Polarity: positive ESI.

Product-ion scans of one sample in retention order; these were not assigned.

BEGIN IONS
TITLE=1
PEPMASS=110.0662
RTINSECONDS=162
74.015 35
80.046 40
81.056 36
93.033 100
END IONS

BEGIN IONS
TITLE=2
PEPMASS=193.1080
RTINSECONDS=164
77.040 12
84.050 15
89.034 25
106.861 14
107.050 59
108.121 5
110.067 53
112.066 22
117.043 25
120.045 23
130.059 8
130.072 19
130.098 19
133.076 30
135.047 100
135.074 21
148.088 24
169.058 22
170.978 28
END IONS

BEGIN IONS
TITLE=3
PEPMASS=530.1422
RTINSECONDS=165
117.961 32
212.996 34
214.987 49
223.990 30
232.004 35
235.007 27
239.106 70
265.047 31
265.997 41
293.022 63
332.048 25
332.053 36
349.071 64
422.059 62
422.107 31
440.107 71
442.074 27
443.067 41
457.051 25
461.098 30
462.087 25
486.129 100
END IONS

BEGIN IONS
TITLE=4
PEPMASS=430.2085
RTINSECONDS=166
84.049 18
93.055 19
106.059 17
122.060 36
136.064 100
145.075 18
164.070 19
187.090 17
188.092 18
189.099 22
233.107 20
233.126 24
241.103 19
248.109 26
249.087 27
250.123 37
266.105 38
266.119 43
376.150 22
395.164 26
412.165 38
428.049 31
END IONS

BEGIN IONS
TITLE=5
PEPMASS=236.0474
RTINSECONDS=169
84.047 22
102.954 25
106.993 37
117.958 44
120.956 23
130.051 40
134.037 27
134.960 28
136.955 37
142.094 30
148.999 26
149.914 23
152.999 38
154.964 23
164.983 26
175.015 26
176.987 100
177.063 29
177.984 35
195.003 24
219.052 24
222.072 28
END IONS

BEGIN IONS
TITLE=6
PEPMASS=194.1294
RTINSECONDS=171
99.908 8
107.050 71
120.032 10
123.966 9
125.003 12
132.956 9
135.034 22
135.046 100
135.107 4
136.065 23
138.066 44
138.108 5
145.908 13
146.189 6
159.088 6
178.025 12
END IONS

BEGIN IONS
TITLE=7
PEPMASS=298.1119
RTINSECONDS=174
95.050 20
95.061 18
97.104 21
107.046 28
111.046 21
118.064 20
123.044 48
124.069 28
144.068 21
146.057 32
148.046 22
148.079 19
158.086 19
165.052 33
174.073 22
185.113 19
190.004 21
192.063 30
202.039 18
232.145 20
235.145 17
252.089 100
END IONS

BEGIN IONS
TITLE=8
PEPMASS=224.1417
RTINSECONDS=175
84.045 11
91.054 53
91.066 11
93.061 24
93.069 100
103.053 26
105.049 14
110.067 10
113.023 11
119.051 46
121.065 48
122.041 24
122.073 11
134.058 12
135.043 11
163.069 11
165.056 93
165.177 10
166.058 13
176.068 10
184.929 11
202.108 11
END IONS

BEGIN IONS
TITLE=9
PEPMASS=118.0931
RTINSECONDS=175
72.939 81
97.008 91
106.942 100
108.067 75
110.083 34
END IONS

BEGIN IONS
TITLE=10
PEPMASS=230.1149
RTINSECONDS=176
79.017 12
85.031 22
86.062 76
103.052 17
114.055 16
121.084 24
129.073 21
151.033 21
152.981 20
169.100 16
176.070 24
186.055 17
190.997 17
192.151 21
194.082 100
195.082 29
195.113 25
204.987 19
205.013 16
211.105 26
211.208 19
212.092 23
END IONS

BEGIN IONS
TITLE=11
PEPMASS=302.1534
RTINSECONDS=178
84.045 20
113.060 37
128.072 100
139.038 20
143.034 18
149.006 17
168.094 21
173.090 27
176.963 20
191.105 35
195.095 20
201.106 24
222.060 17
223.076 17
226.923 19
238.124 38
245.117 22
272.880 27
281.905 20
283.078 17
285.124 20
286.049 71
END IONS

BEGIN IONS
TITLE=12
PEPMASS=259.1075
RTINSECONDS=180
84.043 100
84.957 9
102.054 19
114.092 37
129.065 12
130.050 32
131.119 37
132.122 10
138.093 9
148.061 16
153.953 10
155.118 14
159.971 17
167.077 11
176.985 21
182.072 8
183.003 10
197.017 9
197.128 47
197.150 8
241.086 14
243.136 21
END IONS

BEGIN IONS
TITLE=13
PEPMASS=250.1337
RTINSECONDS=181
83.061 25
85.034 15
85.084 15
93.056 27
130.059 15
133.035 15
138.054 28
148.073 16
150.090 17
156.103 24
169.036 17
175.127 17
182.084 15
183.100 17
184.131 16
188.088 17
190.118 15
193.088 23
194.076 34
202.107 100
204.109 18
230.074 18
END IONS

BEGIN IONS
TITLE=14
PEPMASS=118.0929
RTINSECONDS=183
78.923 4
85.950 4
96.110 4
118.089 100
END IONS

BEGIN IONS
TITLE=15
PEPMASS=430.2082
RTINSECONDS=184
84.043 6
91.054 4
104.050 5
121.076 49
122.078 6
130.059 4
136.062 13
137.071 8
186.104 16
187.086 7
203.090 6
203.094 4
232.109 30
233.091 9
233.102 7
250.118 100
250.140 16
251.123 12
266.114 48
266.134 8
266.138 9
385.058 4
END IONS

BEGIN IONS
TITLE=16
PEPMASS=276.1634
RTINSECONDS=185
100.969 8
114.980 12
132.995 7
134.961 8
134.972 10
136.955 21
148.991 23
149.026 14
153.958 8
158.973 41
165.073 7
167.012 8
176.985 100
177.007 17
178.996 18
182.086 7
201.001 7
203.006 33
204.008 11
205.017 8
236.030 17
257.164 7
END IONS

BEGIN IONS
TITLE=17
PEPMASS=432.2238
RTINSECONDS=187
84.045 2
91.052 2
104.048 2
121.077 44
121.099 2
122.080 2
130.051 4
137.071 2
159.088 2
186.103 8
187.088 9
187.108 2
232.109 29
232.132 4
232.136 3
233.092 6
233.108 6
250.120 100
251.122 12
252.127 2
266.115 8
430.186 7
END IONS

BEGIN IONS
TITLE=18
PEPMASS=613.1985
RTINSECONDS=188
130.050 5
145.061 7
155.083 11
177.033 40
179.049 15
181.058 8
185.038 5
199.072 5
209.003 6
231.044 100
232.047 7
233.039 6
235.020 21
265.031 12
306.077 6
308.087 5
322.058 5
355.072 30
484.118 64
485.115 8
595.139 10
595.152 9
END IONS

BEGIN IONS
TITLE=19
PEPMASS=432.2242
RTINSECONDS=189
84.045 5
104.049 5
121.076 43
121.097 3
122.081 2
130.050 3
137.071 2
145.078 1
159.094 2
186.102 3
187.086 6
187.103 2
232.109 29
232.137 2
232.141 2
233.093 5
233.110 4
250.119 100
251.124 13
266.113 4
266.142 1
430.184 5
END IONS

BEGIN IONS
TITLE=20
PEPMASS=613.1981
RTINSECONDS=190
130.050 6
131.045 6
177.033 48
179.052 13
181.061 5
185.038 8
199.074 9
209.003 6
211.024 5
231.044 100
232.047 13
235.021 33
265.033 14
288.069 7
355.075 42
409.088 5
484.118 64
484.157 7
485.123 11
538.127 9
595.154 9
613.194 17
END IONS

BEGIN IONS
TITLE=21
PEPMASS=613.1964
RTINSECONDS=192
130.050 11
131.045 8
155.083 5
162.021 10
177.033 45
178.031 5
178.038 4
179.048 12
185.041 7
199.070 13
231.043 100
231.081 5
232.043 8
235.021 25
265.031 11
288.067 9
355.073 31
484.118 59
485.117 13
486.109 5
538.129 10
595.147 4
END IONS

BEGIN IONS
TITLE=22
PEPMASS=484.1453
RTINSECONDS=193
106.065 82
107.954 49
136.061 49
147.053 58
153.977 49
179.046 49
210.010 84
220.003 56
225.022 51
230.025 51
257.034 49
276.030 68
278.035 61
290.026 100
321.033 54
366.079 58
369.011 63
405.047 68
409.072 82
423.104 53
455.720 63
468.120 53
END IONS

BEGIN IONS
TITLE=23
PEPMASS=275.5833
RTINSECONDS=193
98.062 4
99.958 4
113.071 6
118.941 11
118.948 8
130.979 5
131.049 4
135.943 5
136.954 4
158.975 28
163.976 13
174.991 15
175.125 5
176.984 100
194.993 13
203.004 30
221.012 5
230.140 10
231.146 5
245.010 5
248.154 9
258.134 5
END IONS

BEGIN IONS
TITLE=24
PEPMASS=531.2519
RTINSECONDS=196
84.044 6
92.049 2
102.053 1
120.045 4
130.051 6
131.055 1
137.071 21
137.099 2
138.077 3
147.091 2
175.087 14
175.114 1
203.082 8
204.085 2
221.090 3
248.106 3
249.073 1
249.088 7
249.109 2
266.114 100
266.151 5
267.117 14
END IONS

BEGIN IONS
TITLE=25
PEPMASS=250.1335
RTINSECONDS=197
92.051 33
106.065 13
119.084 14
121.055 24
121.078 56
130.050 81
157.077 14
160.036 13
160.059 12
161.027 14
166.056 15
175.086 100
176.088 19
179.976 17
186.053 12
187.087 20
202.093 12
204.113 16
232.107 55
233.086 12
233.115 20
248.114 25
END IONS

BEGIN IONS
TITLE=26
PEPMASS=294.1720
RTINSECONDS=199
86.096 12
87.031 7
96.048 4
97.028 6
112.050 4
132.103 10
133.113 6
137.069 7
140.107 4
144.101 6
212.126 7
220.081 7
230.140 53
231.145 10
248.145 6
258.134 69
258.168 6
259.139 22
276.143 100
276.165 25
276.195 5
277.154 6
END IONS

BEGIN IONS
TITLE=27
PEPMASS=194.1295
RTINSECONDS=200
84.045 23
105.073 20
107.051 94
115.862 9
122.109 23
132.995 25
133.065 27
135.017 16
135.044 100
135.068 24
136.045 26
136.122 13
147.038 29
153.956 31
160.115 10
177.093 25
178.925 29
192.134 26
END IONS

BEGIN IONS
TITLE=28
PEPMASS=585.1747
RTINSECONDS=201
121.070 20
137.070 58
154.995 21
163.979 20
196.002 30
199.004 21
211.028 21
224.969 22
256.037 46
265.021 26
266.113 100
266.137 30
320.037 32
337.046 32
375.132 21
449.075 20
450.076 23
456.096 20
486.104 27
511.095 24
519.529 23
567.132 57
END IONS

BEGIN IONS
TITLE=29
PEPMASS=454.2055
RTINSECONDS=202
130.052 31
137.079 52
142.085 30
163.919 28
187.094 33
189.122 60
189.142 28
204.124 37
212.877 29
224.939 31
249.090 76
249.117 31
260.034 30
266.112 100
308.143 29
318.051 31
325.138 64
338.040 59
340.080 29
353.006 33
410.140 33
410.168 33
END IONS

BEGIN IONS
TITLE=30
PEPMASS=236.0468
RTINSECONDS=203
73.951 17
89.972 13
106.996 16
112.079 19
113.055 14
116.976 12
125.001 74
149.018 17
149.059 17
149.959 13
162.970 15
165.038 15
167.024 12
171.116 13
175.056 18
176.029 20
176.986 100
177.065 15
191.003 20
193.005 15
193.022 23
195.012 18
END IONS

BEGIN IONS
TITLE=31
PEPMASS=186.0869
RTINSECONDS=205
75.983 4
81.964 4
84.959 8
86.029 12
98.100 10
112.077 100
116.984 9
117.981 6
120.980 9
129.108 9
136.954 9
138.957 6
140.068 69
140.078 20
141.075 17
141.981 8
145.075 10
147.155 6
147.995 12
164.048 10
165.040 6
168.074 9
END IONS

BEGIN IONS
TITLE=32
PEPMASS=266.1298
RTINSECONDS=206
84.045 94
92.049 60
93.053 8
116.068 7
120.043 51
121.053 26
121.071 10
130.049 52
130.069 14
130.075 11
131.060 8
135.032 8
137.073 100
137.089 20
138.072 8
147.091 24
175.085 78
176.086 7
187.086 8
203.084 49
248.103 16
249.091 9
END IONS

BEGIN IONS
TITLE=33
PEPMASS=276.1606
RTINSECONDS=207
90.949 7
118.941 14
132.994 10
135.942 13
136.957 9
149.021 15
158.972 20
163.979 12
174.989 11
175.007 8
175.016 8
176.984 100
177.989 11
194.996 24
201.050 9
202.999 15
203.011 12
205.011 7
210.113 10
212.127 13
230.143 14
236.032 18
END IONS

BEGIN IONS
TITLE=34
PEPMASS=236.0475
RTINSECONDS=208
84.959 21
87.973 22
105.936 21
106.994 19
107.951 21
110.059 21
114.979 26
125.004 46
125.025 25
130.050 33
148.107 21
149.060 26
152.009 23
155.017 20
158.972 24
170.095 23
175.015 49
175.976 24
176.983 100
194.948 21
194.994 62
233.089 21
END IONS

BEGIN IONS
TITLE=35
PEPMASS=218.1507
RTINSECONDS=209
85.026 46
86.065 9
102.952 10
114.984 9
115.056 9
118.984 9
119.093 10
132.994 23
135.040 9
135.948 25
136.956 50
152.002 10
153.959 15
158.974 32
159.972 10
162.969 12
166.052 16
172.008 12
176.984 100
177.986 14
194.996 26
213.883 12
END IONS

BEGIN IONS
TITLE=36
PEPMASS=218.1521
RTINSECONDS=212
72.939 8
85.029 85
100.969 10
102.946 10
108.959 23
132.995 9
135.079 8
135.966 8
136.952 34
148.987 13
151.955 14
151.963 12
153.959 21
154.964 22
158.973 20
158.981 14
159.065 10
176.985 100
178.005 11
179.003 10
192.982 10
194.986 20
END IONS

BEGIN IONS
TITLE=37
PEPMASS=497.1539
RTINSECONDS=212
144.028 24
179.103 15
180.068 30
196.061 21
220.907 18
242.066 31
243.070 20
287.085 14
306.100 24
369.095 18
375.826 16
376.854 15
406.922 14
415.101 89
415.175 15
433.107 100
443.099 22
445.507 14
451.120 74
479.104 92
479.125 72
479.178 15
END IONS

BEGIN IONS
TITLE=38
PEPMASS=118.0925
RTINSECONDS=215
92.051 100
END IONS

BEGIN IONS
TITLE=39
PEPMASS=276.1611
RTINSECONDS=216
90.947 7
118.940 12
135.946 9
148.991 9
149.027 9
150.968 7
153.955 10
158.975 20
159.096 5
174.985 8
176.985 100
177.015 6
177.988 5
177.996 5
178.997 9
194.992 9
196.007 5
201.000 8
203.001 29
218.040 5
230.140 6
236.034 17
END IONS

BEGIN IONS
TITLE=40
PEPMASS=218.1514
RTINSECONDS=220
85.029 40
88.973 34
89.943 18
106.978 16
108.962 19
109.955 16
116.946 16
118.942 26
129.970 17
130.978 30
132.994 48
133.064 18
135.950 17
136.953 40
148.987 55
151.962 18
158.969 18
159.065 16
159.083 17
172.001 17
176.987 100
194.992 40
END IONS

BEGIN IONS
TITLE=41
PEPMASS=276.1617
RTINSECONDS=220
132.995 7
136.953 13
148.990 11
150.965 9
153.956 26
158.974 37
159.183 6
159.976 9
162.972 17
174.994 9
176.986 100
179.005 21
187.992 6
194.997 41
199.997 11
202.999 33
205.007 7
205.026 11
220.044 6
236.032 10
255.069 6
274.163 7
END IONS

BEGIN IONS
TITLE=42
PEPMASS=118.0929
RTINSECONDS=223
78.996 29
92.048 23
107.972 19
116.035 8
118.089 100
END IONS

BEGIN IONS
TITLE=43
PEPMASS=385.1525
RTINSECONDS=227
82.066 4
88.020 17
88.026 9
97.031 5
134.028 100
136.060 70
154.081 5
172.061 5
175.025 5
180.892 5
180.968 4
209.077 4
230.944 4
250.067 5
250.084 7
256.938 5
268.891 5
297.012 5
303.039 4
344.856 5
352.034 7
367.844 5
END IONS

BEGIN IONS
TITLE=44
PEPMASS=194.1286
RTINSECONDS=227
88.021 7
89.056 3
91.055 4
92.023 5
92.899 2
96.051 4
106.056 1
107.053 4
119.037 9
135.044 17
135.822 1
136.062 100
136.088 4
136.132 1
136.143 1
136.157 1
137.043 7
137.056 10
137.064 8
137.073 4
138.068 3
140.145 1
END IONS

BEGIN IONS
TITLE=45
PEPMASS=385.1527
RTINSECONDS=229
88.021 15
88.038 5
95.061 3
111.049 3
119.035 3
125.986 3
134.028 30
135.030 4
136.062 100
136.085 5
137.049 5
148.034 3
156.069 3
170.007 3
198.896 3
226.881 3
246.091 5
250.075 17
292.039 3
295.929 3
308.871 3
379.315 3
END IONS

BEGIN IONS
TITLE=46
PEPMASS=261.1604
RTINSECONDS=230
84.046 15
84.964 26
113.963 21
116.972 14
118.941 29
118.974 18
124.976 14
130.978 19
132.989 25
135.947 15
136.954 14
138.951 14
159.969 100
160.976 17
171.092 16
176.984 92
186.990 15
196.003 14
204.004 17
218.014 16
219.957 15
230.056 14
END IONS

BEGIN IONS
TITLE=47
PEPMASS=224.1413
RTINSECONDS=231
77.038 12
91.053 71
93.023 8
93.069 51
103.060 9
116.055 8
116.980 9
117.060 8
119.045 16
121.063 35
139.962 9
140.980 11
142.968 11
143.165 10
158.086 9
162.970 10
165.057 100
181.987 9
197.093 10
198.907 12
202.139 9
224.141 15
END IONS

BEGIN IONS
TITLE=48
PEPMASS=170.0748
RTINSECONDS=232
72.983 6
95.059 22
96.066 25
113.857 11
119.033 73
134.107 6
136.061 100
151.828 17
155.037 8
END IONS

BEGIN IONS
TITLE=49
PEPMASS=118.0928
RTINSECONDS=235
74.941 90
88.937 94
92.049 100
105.041 90
END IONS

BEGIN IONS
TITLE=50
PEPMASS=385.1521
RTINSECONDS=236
88.020 24
106.985 8
134.025 35
136.062 100
181.096 10
184.069 7
184.965 9
192.062 7
234.116 9
238.919 8
246.034 7
250.068 20
250.087 8
265.995 7
269.886 10
271.133 9
283.014 9
308.965 8
315.022 9
329.404 11
340.097 10
347.126 10
END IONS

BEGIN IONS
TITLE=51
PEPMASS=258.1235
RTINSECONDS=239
94.041 28
95.025 10
112.050 100
113.054 28
118.944 17
128.953 12
129.068 10
130.978 11
135.056 10
136.956 16
142.067 9
165.959 10
168.066 12
168.080 9
169.921 10
174.999 10
175.038 12
176.985 53
183.988 19
191.047 10
195.001 10
235.998 10
END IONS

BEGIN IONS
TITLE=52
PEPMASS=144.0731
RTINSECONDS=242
79.052 5
84.959 22
84.971 7
86.065 10
91.990 2
98.060 100
98.984 7
102.067 8
113.965 9
115.884 2
118.956 5
119.945 6
136.948 13
137.969 7
END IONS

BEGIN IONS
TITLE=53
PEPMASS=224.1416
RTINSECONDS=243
85.030 11
91.053 100
93.069 76
95.046 24
105.037 12
107.050 11
116.049 14
116.969 13
119.051 17
120.054 12
121.066 54
122.066 14
142.074 12
143.068 15
148.027 11
163.038 11
164.079 12
165.055 77
167.066 15
180.977 14
222.110 12
222.167 14
END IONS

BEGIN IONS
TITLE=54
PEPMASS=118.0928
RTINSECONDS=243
78.975 15
105.040 100
110.949 33
END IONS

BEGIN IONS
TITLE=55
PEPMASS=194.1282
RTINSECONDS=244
91.059 8
94.066 16
95.052 17
101.965 18
104.047 17
107.049 41
108.912 10
110.072 14
123.012 15
125.003 12
135.044 100
135.083 4
135.959 8
136.052 14
139.123 4
159.970 14
176.111 12
END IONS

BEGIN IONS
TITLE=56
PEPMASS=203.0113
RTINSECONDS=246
84.959 17
88.966 11
90.945 17
98.058 15
102.974 9
105.936 9
114.984 17
118.942 18
125.962 9
128.070 9
132.991 11
136.950 26
144.066 100
144.079 18
148.993 11
150.042 10
154.964 28
172.107 13
178.980 9
179.005 10
180.979 11
187.080 11
END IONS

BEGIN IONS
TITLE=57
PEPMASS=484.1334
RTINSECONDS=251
101.069 18
120.008 17
124.074 21
126.974 18
144.065 27
145.095 17
169.991 15
188.003 26
204.131 16
234.009 24
267.037 20
282.981 16
297.049 16
304.964 16
313.047 15
341.045 100
343.036 17
358.005 15
359.052 29
389.142 15
406.447 19
463.096 16
END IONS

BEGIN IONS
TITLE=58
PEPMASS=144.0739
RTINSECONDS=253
84.043 1
98.060 100
98.069 14
99.061 6
99.070 4
119.945 1
END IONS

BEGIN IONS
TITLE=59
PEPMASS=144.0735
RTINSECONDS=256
72.030 1
82.066 3
84.962 5
97.980 1
98.060 100
98.081 3
99.065 20
102.945 4
117.954 3
131.978 4
END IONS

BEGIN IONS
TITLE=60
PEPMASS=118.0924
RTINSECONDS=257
85.880 44
91.065 79
105.040 100
END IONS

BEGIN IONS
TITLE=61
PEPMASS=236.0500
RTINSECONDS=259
83.058 21
106.992 56
115.053 15
116.966 16
124.976 19
125.005 73
133.074 19
134.061 18
136.948 16
152.087 22
162.970 16
165.036 17
175.015 100
176.986 65
179.021 20
182.103 24
193.018 21
193.030 40
193.133 19
200.074 15
201.093 24
205.055 20
END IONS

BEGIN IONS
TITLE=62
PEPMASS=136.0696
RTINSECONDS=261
80.983 5
90.949 14
94.043 12
105.037 17
106.847 6
109.051 7
109.067 10
112.912 9
115.974 3
119.034 100
119.051 17
124.923 4
127.829 5
128.052 14
END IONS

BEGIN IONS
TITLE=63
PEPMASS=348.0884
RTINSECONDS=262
85.027 20
98.045 9
106.064 9
136.062 100
137.064 18
137.075 13
140.994 9
153.100 8
164.991 9
165.002 9
175.086 10
200.107 8
202.993 12
205.077 10
233.124 8
251.097 9
254.107 8
269.110 10
284.887 8
307.200 8
319.376 10
330.062 9
END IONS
